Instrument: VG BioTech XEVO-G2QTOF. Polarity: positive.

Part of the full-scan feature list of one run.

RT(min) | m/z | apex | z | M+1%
5.58 | 492.167 | 9.7e1 | - | -
5.59 | 509.210 | 7.7e1 | - | -
5.61 | 173.095 | 5.7e1 | - | -
5.63 | 528.199 | 7.7e1 | - | -
5.72 | 509.191 | 1.6e2 | - | -
5.74 | 511.198 | 2.6e2 | - | -
5.78 | 125.063 | 3.8e1 | - | -
5.80 | 597.198 | 2.8e2 | - | -
5.80 | 597.213 | 2.2e2 | 1 | 57
5.80 | 580.190 | 3.0e1 | - | -
5.80 | 597.188 | 2.1e2 | - | -
5.81 | 579.182 | 7.8e1 | - | -
5.81 | 481.214 | 6.4e1 | - | -
5.81 | 453.229 | 5.9e1 | - | -
5.86 | 493.199 | 2.1e2 | - | -
5.87 | 466.195 | 8.3e1 | - | -
5.89 | 493.181 | 2.5e2 | - | -
5.90 | 483.202 | 2.0e3 | 1 | 24
5.90 | 609.166 | 8.4e2 | 1 | 31
5.90 | 611.182 | 1.1e2 | - | -
5.92 | 610.144 | 4.0e1 | - | -
5.95 | 609.145 | 1.9e2 | - | -
6.06 | 491.166 | 2.1e2 | - | -
6.65 | 493.185 | 3.9e2 | - | -
6.66 | 528.203 | 1.6e2 | - | -
6.66 | 529.191 | 3.7e1 | - | -
7.72 | 494.184 | 1.9e2 | - | -
7.73 | 511.197 | 1.0e3 | - | -
7.73 | 171.082 | 1.0e2 | - | -
7.73 | 451.169 | 1.1e2 | - | -
7.73 | 513.208 | 1.0e2 | - | -
7.73 | 452.176 | 5.7e1 | - | -
7.74 | 493.188 | 6.4e2 | 1 | 23
7.75 | 475.176 | 1.2e2 | - | -
7.76 | 429.190 | 3.7e1 | - | -
10.88 | 97.100 | 3.5e1 | - | -
11.12 | 149.930 | 2.0e2 | - | -
11.14 | 106.904 | 5.8e1 | - | -
11.40 | 108.903 | 8.5e1 | - | -
11.51 | 149.022 | 3.6e2 | - | -
11.70 | 108.905 | 7.9e1 | - | -
11.76 | 149.930 | 2.3e2 | - | -
11.76 | 147.931 | 1.8e2 | - | -
11.80 | 147.933 | 1.3e2 | - | -
11.81 | 149.927 | 1.7e2 | - | -
11.85 | 147.929 | 1.2e2 | - | -
11.85 | 106.905 | 3.8e1 | - | -
12.05 | 147.931 | 2.0e2 | - | -
12.05 | 106.904 | 1.1e2 | - | -
12.08 | 149.927 | 1.3e2 | - | -
12.08 | 108.908 | 5.6e1 | - | -
12.18 | 106.899 | 3.5e1 | - | -
12.18 | 108.902 | 9.8e1 | - | -
12.22 | 106.904 | 1.0e2 | - | -
12.25 | 108.903 | 6.3e1 | - | -
12.27 | 147.929 | 1.8e2 | - | -
12.29 | 149.932 | 2.0e2 | - | -
12.36 | 106.908 | 2.9e1 | - | -
12.56 | 147.933 | 1.2e2 | - | -
12.65 | 147.937 | 7.8e1 | - | -
12.67 | 149.930 | 2.9e2 | - | -
12.71 | 147.930 | 1.5e2 | - | -
12.72 | 149.935 | 8.1e1 | - | -
13.33 | 97.969 | 8.4e1 | - | -
13.67 | 97.968 | 6.6e1 | - | -
13.91 | 97.969 | 4.9e1 | - | -
